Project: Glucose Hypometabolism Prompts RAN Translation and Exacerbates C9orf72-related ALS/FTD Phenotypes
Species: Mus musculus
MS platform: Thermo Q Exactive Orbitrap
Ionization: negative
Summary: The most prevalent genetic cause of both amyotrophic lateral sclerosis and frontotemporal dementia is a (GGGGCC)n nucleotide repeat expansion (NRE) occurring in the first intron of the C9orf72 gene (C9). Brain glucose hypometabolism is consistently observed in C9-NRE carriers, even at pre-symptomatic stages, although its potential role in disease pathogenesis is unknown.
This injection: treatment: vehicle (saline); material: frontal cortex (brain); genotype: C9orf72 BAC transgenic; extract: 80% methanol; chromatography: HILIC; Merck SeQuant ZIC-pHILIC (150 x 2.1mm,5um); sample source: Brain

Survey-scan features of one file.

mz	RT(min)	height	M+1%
89.024	0.41	1.2e6	-
89.024	0.52	1.3e6	-
89.024	1.18	1.2e6	-
89.024	1.27	1.1e6	-
88.004	1.36	5.0e5	-
89.024	1.64	1.0e6	-
88.004	1.88	5.3e5	-
89.024	2.05	1.2e6	-
168.989	2.16	1.1e6	3
239.129	2.16	2.2e5	12
212.979	2.18	8.7e5	4
170.833	2.26	4.3e5	-
168.836	2.26	2.8e5	-
172.830	2.26	2.3e5	-
89.024	2.41	1.0e6	-
89.024	2.54	1.2e6	-
118.918	2.63	2.5e5	-
89.024	2.72	1.0e6	-
143.108	2.85	3.5e5	11
89.024	2.94	9.7e5	-
88.004	3.20	5.2e5	-
114.990	3.24	5.4e5	-
113.018	3.24	3.0e5	-
112.981	3.26	1.0e6	-
113.017	3.28	4.7e5	-
112.980	3.28	2.9e5	-
89.024	3.31	1.2e6	-
112.985	3.33	1.2e8	2
128.035	3.33	3.7e6	-
226.978	3.33	3.2e6	5
174.986	3.33	8.6e5	4
194.988	3.33	3.6e5	-
248.960	3.33	2.7e5	-
113.018	3.37	4.7e5	-
112.955	3.37	4.0e5	-
130.087	3.43	5.4e5	-
112.954	3.45	3.3e5	-
116.035	3.45	2.4e5	-
155.002	3.47	7.7e5	-
88.004	3.47	4.9e5	-
118.904	3.47	2.1e5	-
116.072	3.49	3.4e5	-
116.907	3.52	2.7e5	-
116.035	3.62	2.3e5	-
89.024	3.65	9.8e5	-
137.024	3.71	7.5e5	8
130.087	3.73	5.2e5	-
112.052	3.78	9.1e5	-
112.999	3.80	2.1e5	-
99.006	3.91	2.9e5	-
89.024	3.94	9.0e5	-
89.024	4.12	8.9e5	-
88.004	4.14	5.0e5	-
131.071	4.16	4.1e5	7
155.002	4.25	7.5e5	-
155.002	4.52	7.4e5	-
111.020	4.68	2.3e6	5
112.986	4.70	2.3e6	-
233.103	4.82	6.7e5	10
155.002	4.93	8.2e5	-
129.019	5.04	3.5e5	-
190.054	5.16	1.5e6	8
89.024	5.16	1.1e6	-
117.056	5.16	2.4e5	-
88.004	5.18	5.3e5	-
457.151	5.18	2.2e5	20
408.113	5.18	2.1e5	18
124.040	5.18	2.0e5	-
326.110	5.20	3.1e7	13
134.047	5.20	1.1e7	6
266.089	5.20	5.6e6	11
302.066	5.20	4.4e6	11
541.172	5.20	3.3e6	23
329.085	5.20	1.8e6	10
533.186	5.20	8.3e5	25
540.175	5.20	7.8e5	-
348.092	5.20	3.2e5	-
156.991	5.20	2.7e5	-
637.159	5.20	2.3e5	28
130.087	5.24	5.4e5	-
223.020	5.28	2.4e5	9
155.002	5.30	8.7e5	-
117.056	5.30	7.0e5	5
89.024	5.54	1.1e6	-
89.024	5.60	1.0e6	-
112.052	5.63	2.5e6	4
89.024	5.76	1.1e6	-
111.020	5.89	6.7e5	5
243.062	5.91	7.5e6	10
303.083	5.91	2.1e6	12
279.039	5.91	2.0e6	9
325.065	5.91	4.4e5	12
170.833	5.91	2.9e5	5
306.058	5.94	1.5e6	9
89.024	6.05	1.1e6	-
151.061	6.09	3.8e5	7
137.035	6.09	3.5e5	8
293.052	6.20	7.6e5	10
135.031	6.22	1.1e7	6
217.034	6.22	4.3e5	9
